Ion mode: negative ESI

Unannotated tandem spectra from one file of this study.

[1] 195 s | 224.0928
ions = [(123.0326,1000)]

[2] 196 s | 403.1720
ions = [(323.1613,861),(403.1719,1000)]

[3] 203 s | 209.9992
ions = [(124.0167,45),(202.0788,45),(209.9994,1000)]

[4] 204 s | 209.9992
ions = [(96.9601,100),(115.0037,100),(120.0316,70),(126.9647,50),(128.0353,40),(136.0404,48),(144.0455,87),(145.9631,193),(163.9861,105),(172.9914,111),(180.9812,54),(188.9863,55),(191.0197,72),(196.9761,130),(202.0788,1000),(203.0821,169),(209.9992,200)]

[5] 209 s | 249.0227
ions = [(108.0217,620),(249.0228,1000)]

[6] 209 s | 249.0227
ions = [(108.0218,603),(249.0228,1000)]

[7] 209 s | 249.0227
ions = [(108.0218,578),(249.0230,1000)]

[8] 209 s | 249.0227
ions = [(249.0227,1000)]

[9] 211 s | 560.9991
ions = [(481.0424,382),(560.9995,1000)]

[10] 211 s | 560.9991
ions = [(481.0419,373),(560.9992,1000)]

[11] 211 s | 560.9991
ions = [(481.0423,116),(560.9996,1000)]

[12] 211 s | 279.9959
ions = [(63.9625,13),(79.9574,186),(80.9651,18),(95.0138,12),(108.0217,206),(155.9887,37),(171.9836,269),(172.9867,12),(202.0788,27),(223.0070,17),(247.0073,13),(248.0148,129),(249.0188,16),(251.0020,169),(252.0060,21),(279.9959,1000)]

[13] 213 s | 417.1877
ions = [(130.0874,178),(337.1771,713),(417.1878,1000)]

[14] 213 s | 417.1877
ions = [(130.0875,238),(313.1771,243),(337.1771,892),(417.1879,1000)]

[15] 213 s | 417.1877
ions = [(130.0875,200),(337.1772,741),(417.1879,1000)]

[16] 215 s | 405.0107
ions = [(202.0788,41),(405.0110,1000)]

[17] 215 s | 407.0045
ions = [(405.0107,1000),(407.0045,76)]

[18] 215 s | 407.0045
ions = [(202.0788,21),(407.0093,1000)]

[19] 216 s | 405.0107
ions = [(202.0788,44),(405.0109,1000)]

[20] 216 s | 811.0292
ions = [(405.0114,1000),(406.0140,47)]

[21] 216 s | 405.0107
ions = [(405.0107,1000)]

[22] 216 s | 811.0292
ions = [(108.0217,41),(171.9835,103),(248.0147,79),(251.0019,75),(405.0106,1000),(406.0138,41)]

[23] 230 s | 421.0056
ions = [(341.0486,67),(421.0061,1000)]

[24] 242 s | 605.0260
ions = [(79.9575,123),(479.0271,73),(559.0203,383),(587.0154,364),(605.0261,1000)]

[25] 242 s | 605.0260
ions = [(79.9574,136),(559.0197,308),(561.0188,591),(587.0135,319),(605.0227,1000)]

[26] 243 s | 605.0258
ions = [(96.9601,150),(115.0037,155),(120.0316,72),(126.9647,59),(145.9631,223),(146.9659,64),(163.9861,145),(172.9914,143),(188.9863,77),(191.0197,55),(196.9762,144),(202.0788,1000),(203.0821,172),(226.9867,52),(279.9958,132),(316.0064,54),(405.0107,97),(605.0256,164)]

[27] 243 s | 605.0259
ions = [(79.9573,1000),(80.9651,323),(202.0788,149),(479.0261,679),(559.0190,430),(587.0140,629),(605.0247,744)]

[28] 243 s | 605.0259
ions = [(79.9574,1000),(80.9652,337),(479.0265,681),(559.0195,452),(587.0146,673),(605.0255,805)]

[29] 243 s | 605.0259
ions = [(79.9574,1000),(80.9652,345),(479.0269,572),(559.0203,357),(561.0187,771),(587.0137,505),(605.0257,606)]

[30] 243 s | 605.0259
ions = [(79.9575,1000),(80.9653,339),(479.0270,602),(559.0200,343),(561.0189,669),(587.0143,531),(605.0261,601)]

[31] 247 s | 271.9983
ions = [(88.9880,47),(96.9601,116),(115.0037,131),(120.0316,70),(126.9647,56),(128.0354,48),(145.9631,198),(146.9660,58),(163.9861,107),(172.9914,116),(180.9812,46),(188.9863,59),(191.0197,53),(196.9762,132),(202.0788,1000),(203.0821,165),(226.9867,56),(271.9984,58)]

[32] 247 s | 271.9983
ions = [(202.0020,892),(271.9989,1000)]

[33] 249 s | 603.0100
ions = [(603.0100,1000)]

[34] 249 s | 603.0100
ions = [(79.9574,527),(80.9651,171),(202.0788,79),(479.0263,360),(559.0196,1000)]

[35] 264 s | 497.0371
ions = [(497.0372,1000)]

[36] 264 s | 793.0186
ions = [(88.1140,52),(202.0788,28),(713.0615,241),(714.0643,23),(793.0187,1000)]

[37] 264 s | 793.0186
ions = [(88.1139,52),(713.0614,244),(714.0639,28),(793.0189,1000)]

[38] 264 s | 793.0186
ions = [(713.0620,235),(793.0195,1000)]

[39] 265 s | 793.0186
ions = [(88.1138,52),(202.0788,22),(713.0616,255),(714.0646,23),(793.0191,1000)]

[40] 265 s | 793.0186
ions = [(88.1141,52),(202.0788,22),(713.0623,249),(714.0641,23),(793.0197,1000)]

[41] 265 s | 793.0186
ions = [(713.0623,232),(793.0197,1000)]

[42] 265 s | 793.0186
ions = [(396.0053,1000),(397.0045,205),(793.0186,239)]

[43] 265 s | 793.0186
ions = [(88.1141,50),(108.0217,72),(171.9836,169),(202.0788,52),(251.0019,167),(479.0261,86),(713.0618,423),(793.0187,1000)]

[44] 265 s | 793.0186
ions = [(88.1140,52),(108.0217,72),(171.9835,163),(202.0788,54),(248.0147,120),(251.0019,126),(479.0261,101),(713.0613,438),(714.0626,48),(793.0184,1000)]

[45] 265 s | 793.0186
ions = [(713.0615,371),(793.0186,1000)]

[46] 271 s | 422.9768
ions = [(422.9768,1000)]

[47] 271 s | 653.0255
ions = [(79.9573,155),(80.9651,54),(202.0788,33),(479.0259,75),(480.0330,25),(481.0415,74),(653.0252,1000)]

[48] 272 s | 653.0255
ions = [(79.9574,149),(80.9652,48),(202.0788,21),(479.0263,74),(480.0331,26),(481.0419,70),(653.0258,1000)]

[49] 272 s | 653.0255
ions = [(79.9573,110),(653.0249,1000)]

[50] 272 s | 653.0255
ions = [(79.9574,156),(80.9652,52),(202.0788,27),(479.0268,73),(480.0339,23),(481.0420,73),(653.0262,1000)]

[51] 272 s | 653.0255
ions = [(326.0090,768),(327.0066,95),(653.0256,1000)]

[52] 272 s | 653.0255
ions = [(79.9574,488),(80.9652,140),(171.9837,37),(202.0788,58),(251.0020,39),(415.0655,35),(479.0268,280),(480.0327,23),(481.0423,93),(653.0260,1000)]

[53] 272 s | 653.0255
ions = [(79.9574,419),(653.0256,1000)]

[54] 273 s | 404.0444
ions = [(61.9884,1000),(202.0788,147)]

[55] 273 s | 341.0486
ions = [(341.0486,1000)]

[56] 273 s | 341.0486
ions = [(108.0218,525),(341.0490,1000)]

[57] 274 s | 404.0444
ions = [(341.0486,1000),(342.0520,183),(404.0444,614)]

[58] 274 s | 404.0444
ions = [(61.9884,1000),(202.0788,79)]

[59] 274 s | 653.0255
ions = [(79.9573,134),(80.9651,43),(202.0788,22),(479.0261,68),(480.0334,21),(481.0416,67),(653.0255,1000)]

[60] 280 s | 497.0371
ions = [(497.0371,1000)]
